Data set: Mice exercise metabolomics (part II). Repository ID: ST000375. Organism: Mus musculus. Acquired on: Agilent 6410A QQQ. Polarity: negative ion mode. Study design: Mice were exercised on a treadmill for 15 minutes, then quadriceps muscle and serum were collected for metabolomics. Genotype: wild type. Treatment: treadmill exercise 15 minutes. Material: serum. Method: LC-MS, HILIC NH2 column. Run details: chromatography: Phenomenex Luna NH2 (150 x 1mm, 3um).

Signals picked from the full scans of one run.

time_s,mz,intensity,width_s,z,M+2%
693,94.926,1.8e3,44,-,-
694,193.054,1.3e3,21,-,-
695,152.884,1.3e3,38,-,-
696,345.214,9.6e2,18,-,-
697,1040.038,1.1e3,95,1,-
698,967.001,2.5e3,107,-,-
698,285.097,2.1e3,13,-,-
700,121.031,9.8e2,30,-,-
701,208.072,1.0e3,12,-,-
702,232.999,8.9e2,21,-,-
702,230.986,8.6e2,46,-,-
704,155.048,9.7e2,9,-,-
705,154.946,2.0e3,46,-,-
706,232.925,3.8e3,25,-,-
706,203.104,2.7e3,10,-,-
706,165.040,2.0e3,8,-,-
709,723.497,1.9e3,15,-,-
709,285.100,1.8e3,12,-,-
709,339.034,1.1e3,17,-,-
709,170.834,9.7e2,18,-,-
710,112.052,8.6e2,29,-,-
711,286.912,2.5e3,29,-,-
711,136.892,1.3e3,12,-,-
711,139.051,8.3e2,8,-,-
712,172.959,4.1e3,36,-,-
712,724.497,1.1e3,16,1,-
713,149.046,3.5e3,6,-,-
713,195.812,3.3e3,40,-,-
713,210.933,2.8e3,19,-,-
713,274.054,2.1e3,41,-,-
713,162.840,2.0e3,38,-,-
713,115.077,1.1e3,30,-,-
713,194.908,1.0e3,14,-,-
713,470.255,9.9e2,15,-,-
713,330.082,8.5e2,28,-,-
714,719.468,3.2e3,13,1,-
714,199.805,1.8e3,39,-,-
714,983.000,1.7e3,10,-,-
714,345.090,1.5e3,35,-,-
714,172.832,8.3e2,10,-,-
715,697.490,3.9e3,10,1,-
715,721.479,1.3e3,14,1,-
715,806.989,1.2e3,106,-,-
716,288.911,1.3e3,30,-,-
716,398.134,1.3e3,8,-,-
717,152.888,1.1e3,7,-,-
718,173.111,1.3e3,6,-,-
718,193.062,1.2e3,6,-,-
719,59.021,3.9e3,4,-,-
719,239.125,2.3e3,4,-,-
719,226.111,2.1e3,4,-,-
719,417.073,8.3e2,49,-,-
720,286.920,2.7e3,5,-,-
720,699.495,1.5e3,19,1,-
720,288.074,8.7e2,5,-,-
720,327.024,8.5e2,27,-,-
721,197.817,3.7e3,5,-,-
721,157.132,1.6e3,4,-,-
724,176.984,1.6e3,33,-,-
724,165.042,1.6e3,6,-,-
724,116.969,1.1e3,4,-,-
725,683.474,1.8e3,12,1,-
726,695.468,1.6e3,16,-,-
726,263.056,1.5e3,11,-,-
726,136.891,9.5e2,9,-,-
727,166.019,1.3e3,7,-,-
727,958.975,1.1e3,57,-,-
727,173.107,1.0e3,14,-,-
727,344.023,9.1e2,8,-,-
728,239.117,1.8e3,45,-,-
728,124.009,1.3e3,15,-,-
729,285.098,1.7e3,16,-,-
729,675.493,9.5e2,15,-,-
730,171.139,1.1e3,11,-,-
731,199.806,2.2e3,29,-,-
732,193.054,1.1e3,14,-,-
732,216.136,9.2e2,24,-,-
733,193.057,1.1e3,30,-,-
734,116.966,1.4e3,8,-,-
735,116.968,1.3e3,15,-,-
735,230.986,9.8e2,15,-,-
736,152.885,9.2e2,24,-,-
736,152.940,8.9e2,43,-,-
737,308.100,2.7e3,9,-,-
739,157.125,2.0e3,33,-,-
740,171.141,1.3e3,18,-,-
740,330.085,1.1e3,16,-,-
741,648.469,1.9e3,16,-,-
741,179.058,1.0e3,8,-,-
741,880.020,9.5e2,13,-,-
741,209.937,8.4e2,12,-,-
742,115.078,8.9e2,29,-,-
743,172.960,3.9e3,29,-,-
743,285.103,1.4e3,8,-,-
743,288.069,1.1e3,56,-,-
743,276.051,1.0e3,13,-,-
743,112.053,8.4e2,80,-,-
744,655.443,4.1e3,12,1,14
744,248.976,3.7e3,7,-,-
744,124.009,1.2e3,40,-,-
744,341.034,9.8e2,7,-,-
745,250.983,1.2e3,22,-,-
746,326.064,2.7e3,5,1,-
746,711.466,9.2e2,11,-,-
747,645.450,1.3e3,13,1,-
747,330.079,1.2e3,5,-,-
747,263.056,1.1e3,12,-,-
749,197.810,4.1e3,34,-,-
749,233.926,1.1e3,39,-,-
749,263.060,1.1e3,20,-,-
750,329.094,9.1e2,33,-,-
750,250.039,8.4e2,6,-,-
751,388.134,1.0e3,37,-,-
751,255.822,8.8e2,39,-,-
752,641.426,1.5e3,16,1,-
753,285.098,1.4e3,18,-,-
754,489.279,9.4e2,22,-,-
755,274.054,2.9e3,76,-,-
755,170.832,1.3e3,11,-,-
755,176.046,1.1e3,20,-,-
756,331.104,1.6e3,8,-,-
756,347.092,9.9e2,64,-,-
757,174.957,1.5e3,14,-,-
757,273.038,1.2e3,6,-,-
757,136.937,9.3e2,54,-,-
758,325.021,3.2e3,66,-,-
759,324.094,3.7e3,9,-,-
760,234.923,1.4e3,23,-,-
761,210.933,3.8e3,45,-,-
761,154.948,2.4e3,90,-,-
762,199.806,2.3e3,45,-,-
762,151.029,1.9e3,14,-,-
762,287.913,9.5e2,29,-,-
763,331.108,1.5e3,49,-,-
763,250.981,1.5e3,48,-,-
763,174.955,1.3e3,23,-,-
764,195.813,3.7e3,110,-,-
764,327.018,1.6e3,42,-,-
764,316.064,1.2e3,46,-,-
765,172.833,1.1e3,75,-,-
766,288.910,3.0e3,64,-,-
766,345.091,1.9e3,47,1,-
766,256.238,1.1e3,73,-,-
769,263.057,1.1e3,13,-,-
770,162.841,2.3e3,132,-,-
770,193.054,1.1e3,32,-,-
770,388.139,9.0e2,7,-,-
771,234.925,1.3e3,30,-,-
771,208.071,9.6e2,38,-,-
771,132.870,8.7e2,49,-,-
771,515.285,8.6e2,27,1,-
772,170.835,1.5e3,67,-,-
772,316.066,1.3e3,19,-,-
772,164.837,9.2e2,55,-,-
774,345.091,1.8e3,32,-,-
775,248.045,2.1e3,78,-,-
776,263.053,9.1e2,10,-,-
777,357.106,3.4e3,9,-,-
777,501.262,8.8e2,21,-,-
778,115.077,1.0e3,50,-,-
778,513.298,9.1e2,43,-,-
779,470.257,1.5e3,58,-,-
779,347.094,1.2e3,19,-,-
779,209.935,9.7e2,58,-,-
779,176.984,8.5e2,13,-,-
780,261.058,2.8e3,77,-,-
780,276.051,1.3e3,41,-,-
781,210.934,3.6e3,24,-,-
782,233.926,1.3e3,27,-,-
782,194.909,9.3e2,6,-,-
783,285.102,1.5e3,38,-,-
783,258.923,9.5e2,40,-,-
785,160.843,2.7e3,118,-,-
785,339.035,1.8e3,78,-,-
786,967.003,2.1e3,230,-,-
786,388.134,1.1e3,27,-,-
787,635.357,8.6e2,139,-,-
788,327.017,9.1e2,26,-,-
789,136.893,1.3e3,68,-,-
789,263.058,9.9e2,12,-,-
790,194.907,9.9e2,23,-,-
791,227.944,8.4e2,7,-,-
792,115.006,2.6e3,9,-,-
792,191.988,1.7e3,5,-,-
792,114.020,1.2e3,7,-,-
792,287.914,9.3e2,25,-,-
793,189.991,3.3e3,10,-,-
793,154.014,3.1e3,7,-,-
793,169.988,2.4e3,8,-,-
793,88.043,1.7e3,9,-,-
793,227.948,1.0e3,7,-,-
794,303.022,1.0e3,8,-,-
794,171.142,1.0e3,15,-,-
794,205.965,8.7e2,8,-,-
797,134.896,3.2e3,116,-,-
797,124.014,1.2e3,8,-,-
798,974.508,9.5e2,14,-,-
800,157.125,1.9e3,131,-,-
800,337.062,9.7e2,5,-,-
801,219.979,4.2e3,10,-,-
801,241.961,3.1e3,10,-,-
801,390.993,1.3e3,8,-,-
801,285.099,9.2e2,7,-,-
802,353.039,2.5e3,7,-,-
802,102.058,2.4e3,8,-,-
802,221.978,2.2e3,9,-,-
802,369.013,1.9e3,6,-,-
802,259.934,1.4e3,9,-,-
802,243.960,1.4e3,9,-,-
802,316.078,8.8e2,4,-,-
803,257.934,2.0e3,8,-,-
803,225.988,1.1e3,11,-,-
803,375.020,9.6e2,6,-,-
804,257.937,2.8e3,6,-,-
804,375.082,1.3e3,7,-,-
804,523.077,1.3e3,9,-,-
804,487.099,1.2e3,10,-,-
805,375.087,1.2e3,10,-,-
805,176.046,1.2e3,6,-,-
807,288.910,1.1e3,40,-,-
808,171.141,1.1e3,10,-,-
809,330.082,1.1e3,26,-,-
810,347.094,8.9e2,14,-,-
810,486.246,8.6e2,9,-,-
811,225.100,2.5e3,49,-,-
811,513.297,8.6e2,30,-,-
812,576.031,2.6e3,9,1,-
812,562.035,1.6e3,8,-,-
812,160.063,1.4e3,8,-,-
812,276.051,1.0e3,19,-,-
812,501.265,9.7e2,58,-,-
812,515.286,9.0e2,15,-,-
813,720.061,2.1e3,9,1,45
813,698.080,1.1e3,10,-,-
813,651.944,8.5e2,9,-,-
814,316.065,1.1e3,20,-,-
814,263.054,1.1e3,38,-,-
814,136.935,1.0e3,12,-,-
814,388.134,9.1e2,35,-,-
815,329.092,1.2e3,11,-,-
815,121.031,9.4e2,24,-,-
816,331.108,1.3e3,13,-,-
817,327.020,1.2e3,34,-,-
817,176.048,1.1e3,17,-,-
818,138.942,1.4e3,30,-,-
818,210.929,1.4e3,28,-,-
818,444.237,8.4e2,8,-,-
818,472.249,8.3e2,26,-,-
819,503.276,9.0e2,83,-,-
820,347.091,1.1e3,12,-,-
820,288.068,8.7e2,12,-,-
821,171.140,9.9e2,36,-,-
822,112.898,8.8e2,29,-,-
823,210.932,1.2e3,10,-,-
824,250.981,1.0e3,8,-,-
825,331.110,1.0e3,36,-,-
828,136.937,8.6e2,57,-,-
830,325.021,2.4e3,60,-,-
830,339.035,1.6e3,30,-,-
830,623.353,1.5e3,13,1,-
832,195.814,2.8e3,15,-,-
836,176.049,1.2e3,9,-,-
838,236.864,2.7e3,19,-,-
838,156.992,1.7e3,31,-,-
839,195.813,2.3e3,47,-,-
839,232.922,1.7e3,8,-,-
839,263.049,1.0e3,14,-,-
839,114.980,9.3e2,8,-,-
840,172.882,9.3e2,7,-,-
841,108.902,1.5e3,7,-,-
841,143.110,1.3e3,101,-,-
841,327.016,9.9e2,5,-,-
842,141.019,1.3e3,73,-,-
842,230.844,1.0e3,10,-,-
842,156.915,9.3e2,22,-,-
843,134.896,1.7e3,38,-,-
843,242.079,1.1e3,9,-,-
843,134.926,1.1e3,6,-,-
843,304.778,8.9e2,17,-,-
845,168.044,2.8e3,13,-,-
845,90.936,8.6e2,10,-,-
846,225.101,1.9e3,44,-,-
846,218.038,8.4e2,16,-,-
847,146.049,1.4e3,11,-,-
848,176.047,1.0e3,12,-,-
850,132.940,2.8e3,35,-,-
850,220.888,2.0e3,19,-,-
850,433.297,1.1e3,89,-,-
850,285.100,1.1e3,9,-,-
850,92.932,1.1e3,69,-,-
850,196.925,8.7e2,23,-,-
851,274.055,1.5e3,15,-,-
851,210.926,1.2e3,17,-,-
851,124.008,1.1e3,23,-,-
852,173.004,9.2e2,11,-,-
853,595.320,2.2e3,14,1,-
853,138.944,2.0e3,44,-,-
854,171.141,9.8e2,30,-,-
856,283.266,2.4e3,170,-,-
857,162.843,1.4e3,21,-,-
857,386.728,9.2e2,17,-,-
858,249.037,3.3e3,29,-,-
858,263.050,9.4e2,8,-,-
859,327.017,8.7e2,10,-,-
859,173.007,8.7e2,6,-,-
860,256.239,9.5e2,41,-,-
861,232.928,1.8e3,10,-,-
861,208.074,1.2e3,40,-,-
861,433.297,9.8e2,44,-,-
861,246.815,9.0e2,15,-,-
862,982.997,1.6e3,270,-,-
862,292.831,1.5e3,19,-,-
864,285.103,1.1e3,21,-,-
865,208.938,1.1e3,18,-,-
866,210.922,1.1e3,6,-,-
868,116.964,1.8e3,48,-,-
868,72.972,1.6e3,119,-,-
869,60.996,3.0e3,59,-,-
869,292.834,1.3e3,11,-,-
869,134.933,1.3e3,7,-,-
869,274.058,1.1e3,15,-,-
870,255.079,1.7e3,13,-,-
870,445.056,1.4e3,10,-,-
870,176.049,1.3e3,29,-,-
871,261.059,1.1e3,10,-,-
871,112.898,9.9e2,7,-,-
872,387.122,2.0e3,10,1,-
872,116.963,2.0e3,44,-,-
873,387.118,1.9e3,13,-,-
873,138.943,1.9e3,43,-,-
873,302.784,1.5e3,25,-,-
873,293.037,9.5e2,11,-,-
873,425.077,8.9e2,10,-,-
873,442.692,8.9e2,52,-,-
873,246.891,8.3e2,6,-,-
874,108.905,2.3e3,86,-,-
874,292.829,1.8e3,21,-,-
874,206.872,1.0e3,29,-,-
875,154.946,3.0e3,42,-,-
875,156.917,1.3e3,35,-,-
875,256.239,1.1e3,32,-,-
875,306.777,9.3e2,27,-,-
876,304.782,1.7e3,14,-,-
876,370.758,1.1e3,43,-,-
876,115.081,8.4e2,8,-,-
877,112.899,1.4e3,73,-,-
877,270.852,9.6e2,20,-,-
878,230.849,1.7e3,34,-,-
878,134.931,1.5e3,28,-,-
878,192.960,1.2e3,36,-,-
879,156.993,2.9e3,57,-,-
880,140.014,3.7e3,11,-,-
880,225.100,1.8e3,41,-,-
880,368.758,1.5e3,57,-,-
880,172.885,1.3e3,60,-,-
880,198.908,9.5e2,8,-,-
880,78.962,8.7e2,10,-,-
882,132.942,3.0e3,49,-,-
882,374.776,1.0e3,49,-,-
882,274.058,9.5e2,7,-,-
883,134.936,1.2e3,11,-,-
884,110.902,2.3e3,74,-,-
884,114.929,1.4e3,45,-,-
884,368.762,1.1e3,11,-,-
885,304.780,1.6e3,22,-,-
885,261.057,1.2e3,9,-,-
886,228.852,2.0e3,7,-,-
886,116.966,1.9e3,16,-,-
886,198.912,1.1e3,14,-,-
887,302.782,1.4e3,23,-,-
887,230.913,9.2e2,18,-,-
887,90.939,8.6e2,17,-,-
888,248.812,1.0e3,28,-,-
888,210.920,9.3e2,12,-,-
889,188.905,1.9e3,60,-,-
889,110.904,1.7e3,10,-,-
889,196.928,1.4e3,30,-,-
889,246.817,1.2e3,28,-,-
889,248.817,9.5e2,12,-,-
890,220.890,2.7e3,59,-,-
891,312.794,2.2e3,52,-,-
891,239.037,1.6e3,8,-,-
891,386.728,1.3e3,38,-,-
891,384.730,1.2e3,32,-,-
891,156.917,1.2e3,14,-,-
891,124.009,1.2e3,33,-,-
891,270.855,1.1e3,15,-,-
891,322.747,1.0e3,48,-,-
892,310.796,3.4e3,55,-,-
892,366.762,1.7e3,44,-,-
894,114.929,1.5e3,34,-,-
894,274.054,1.0e3,16,-,-
895,198.911,1.1e3,20,-,-
896,292.831,2.0e3,10,-,-
896,230.847,1.9e3,29,-,-
896,192.958,1.2e3,31,-,-
896,168.915,9.1e2,56,-,-
896,263.047,9.0e2,21,-,-
897,982.014,2.7e3,429,-,-
897,238.863,2.3e3,20,-,-
